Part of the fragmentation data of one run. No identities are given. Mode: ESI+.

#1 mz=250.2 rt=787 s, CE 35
- 101.0 ... 5.47
- 115.0 ... 31.03
- 117.0 ... 11.14
- 173.1 ... 100.00
- 174.1 ... 9.55
- 175.0 ... 6.34
- 231.0 ... 4.64

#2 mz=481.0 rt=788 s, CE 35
- 333.1 ... 3.19
- 438.0 ... 18.77
- 439.0 ... 13.09
- 440.0 ... 100.00
- 441.1 ... 16.60
- 457.0 ... 7.67
- 457.7 ... 9.73

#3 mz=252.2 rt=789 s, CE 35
- 175.2 ... 4.08
- 190.0 ... 100.00
- 191.1 ... 9.43
- 206.0 ... 16.48
- 207.1 ... 92.38
- 208.2 ... 7.79
- 233.4 ... 3.15
- 234.0 ... 18.79

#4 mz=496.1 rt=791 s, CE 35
- 193.0 ... 21.67
- 322.1 ... 100.00
- 323.1 ... 9.22
- 367.1 ... 88.33
- 368.1 ... 8.54

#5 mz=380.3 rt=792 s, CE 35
- 132.2 ... 3.12
- 173.1 ... 4.52
- 249.0 ... 100.00
- 250.2 ... 4.22
- 310.0 ... 9.63
- 311.0 ... 32.37
- 312.0 ... 76.12
- 313.0 ... 9.85

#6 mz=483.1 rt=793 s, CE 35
- 334.9 ... 100.00
- 336.0 ... 6.10
- 441.0 ... 5.60
- 441.9 ... 14.51

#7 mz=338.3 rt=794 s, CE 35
- 132.1 ... 100.00
- 133.1 ... 6.01
- 151.0 ... 3.04
- 207.0 ... 68.16
- 208.1 ... 5.85
- 297.1 ... 4.78

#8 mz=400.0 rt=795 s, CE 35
- 132.1 ... 41.72
- 133.2 ... 16.60
- 293.1 ... 27.71
- 294.1 ... 26.81
- 337.0 ... 100.00
- 338.0 ... 29.54
- 338.9 ... 14.92
- 352.9 ... 13.92
- 380.9 ... 88.62
- 381.9 ... 40.65

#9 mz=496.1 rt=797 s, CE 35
- 193.0 ... 22.35
- 322.1 ... 100.00
- 323.1 ... 11.54
- 367.1 ... 83.35
- 368.1 ... 9.24

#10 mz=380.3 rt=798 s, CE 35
- 173.0 ... 3.44
- 249.0 ... 65.19
- 250.1 ... 4.31
- 309.9 ... 10.48
- 310.9 ... 40.55
- 311.9 ... 100.00
- 313.0 ... 13.34
- 360.0 ... 5.67

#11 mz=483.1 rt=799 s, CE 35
- 335.0 ... 100.00
- 336.0 ... 5.26
- 440.9 ... 5.00
- 442.0 ... 13.46

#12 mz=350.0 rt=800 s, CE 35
- 216.1 ... 3.22
- 227.1 ... 3.28
- 259.9 ... 32.86
- 287.6 ... 54.44
- 288.9 ... 74.32
- 291.0 ... 3.43
- 305.2 ... 7.06
- 305.9 ... 100.00
- 306.9 ... 5.40
- 333.0 ... 3.44

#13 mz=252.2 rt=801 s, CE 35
- 123.9 ... 3.19
- 174.2 ... 4.27
- 175.1 ... 5.05
- 190.0 ... 100.00
- 191.1 ... 7.76
- 205.9 ... 9.98
- 207.1 ... 76.86
- 208.1 ... 8.08
- 234.0 ... 21.34
- 235.1 ... 3.51

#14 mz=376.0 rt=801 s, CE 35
- 308.0 ... 100.00
- 309.0 ... 11.65

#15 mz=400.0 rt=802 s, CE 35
- 210.1 ... 22.64
- 212.1 ... 20.54
- 252.0 ... 22.79
- 293.0 ... 27.71
- 294.1 ... 100.00
- 337.0 ... 38.65
- 337.9 ... 97.46
- 356.1 ... 18.92
- 381.0 ... 82.62
- 381.9 ... 96.92

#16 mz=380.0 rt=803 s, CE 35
- 232.0 ... 3.03
- 249.2 ... 13.72
- 310.0 ... 16.36
- 311.0 ... 40.82
- 312.0 ... 100.00
- 313.0 ... 12.19
- 359.9 ... 5.68

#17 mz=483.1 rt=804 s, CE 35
- 335.0 ... 100.00
- 335.9 ... 4.63
- 439.9 ... 4.74
- 440.9 ... 6.02
- 441.9 ... 16.21

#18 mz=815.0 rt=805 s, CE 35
- 242.0 ... 11.47
- 343.9 ... 15.53
- 346.1 ... 14.40
- 438.0 ... 81.79
- 439.0 ... 16.59
- 440.0 ... 100.00
- 441.0 ... 11.06
- 442.1 ... 24.68
- 455.6 ... 14.25
- 531.9 ... 13.51

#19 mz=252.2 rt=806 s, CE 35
- 175.1 ... 3.35
- 189.9 ... 100.00
- 191.0 ... 6.93
- 206.0 ... 10.00
- 207.1 ... 55.62
- 208.1 ... 5.46
- 234.0 ... 19.70
- 235.0 ... 3.22

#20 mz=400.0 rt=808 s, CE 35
- 210.0 ... 10.74
- 252.0 ... 15.98
- 293.1 ... 37.82
- 294.0 ... 45.02
- 337.0 ... 66.99
- 337.9 ... 61.82
- 354.9 ... 25.12
- 356.0 ... 11.63
- 380.9 ... 60.55
- 381.9 ... 100.00

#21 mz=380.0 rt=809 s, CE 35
- 309.9 ... 31.13
- 311.0 ... 39.14
- 311.9 ... 100.00
- 312.9 ... 11.41
- 360.0 ... 3.62

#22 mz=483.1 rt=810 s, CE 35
- 334.9 ... 100.00
- 336.1 ... 6.26
- 441.0 ... 3.12
- 442.0 ... 11.82

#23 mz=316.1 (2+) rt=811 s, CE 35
- 242.0 ... 100.00

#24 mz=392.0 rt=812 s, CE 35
- 149.0 ... 100.00
- 150.1 ... 7.73
- 167.1 ... 26.07
- 205.0 ... 5.26
- 230.1 ... 23.73
- 260.7 ... 15.48
- 278.9 ... 35.42
- 285.0 ... 6.01
- 373.1 ... 7.64
- 374.5 ... 6.96

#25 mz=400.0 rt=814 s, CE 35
- 293.0 ... 36.45
- 293.9 ... 56.20
- 295.0 ... 27.29
- 336.9 ... 61.43
- 338.0 ... 48.58
- 338.9 ... 38.60
- 355.0 ... 23.27
- 380.8 ... 100.00
- 381.8 ... 76.07
- 382.9 ... 38.26

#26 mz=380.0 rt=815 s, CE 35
- 309.9 ... 15.84
- 310.9 ... 40.94
- 311.9 ... 100.00
- 313.0 ... 13.38
- 360.0 ... 7.32

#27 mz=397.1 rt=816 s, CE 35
- 210.1 ... 100.00
- 292.0 ... 10.21
- 335.9 ... 8.26
- 379.5 ... 3.45
- 380.1 ... 7.59

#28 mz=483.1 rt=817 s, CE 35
- 272.9 ... 3.48
- 334.9 ... 100.00
- 335.9 ... 6.77
- 441.2 ... 6.06
- 442.0 ... 13.12

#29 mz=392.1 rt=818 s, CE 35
- 149.0 ... 100.00
- 167.0 ... 24.06
- 204.9 ... 18.57
- 230.0 ... 12.24
- 260.7 ... 15.23
- 279.0 ... 33.35
- 284.9 ... 14.97
- 328.9 ... 11.82
- 330.0 ... 11.14
- 372.8 ... 15.33

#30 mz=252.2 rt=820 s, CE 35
- 175.1 ... 4.56
- 190.0 ... 100.00
- 191.0 ... 8.75
- 205.9 ... 10.68
- 207.1 ... 89.01
- 208.1 ... 7.24
- 233.9 ... 23.89
- 235.0 ... 4.43

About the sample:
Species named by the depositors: Lotus japonicus
Instrument: LTQ-FT (Thermo Fisher Scientific)
Run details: tissue: stem; organism: Lotus japonicus; ecotype: MG-20
Data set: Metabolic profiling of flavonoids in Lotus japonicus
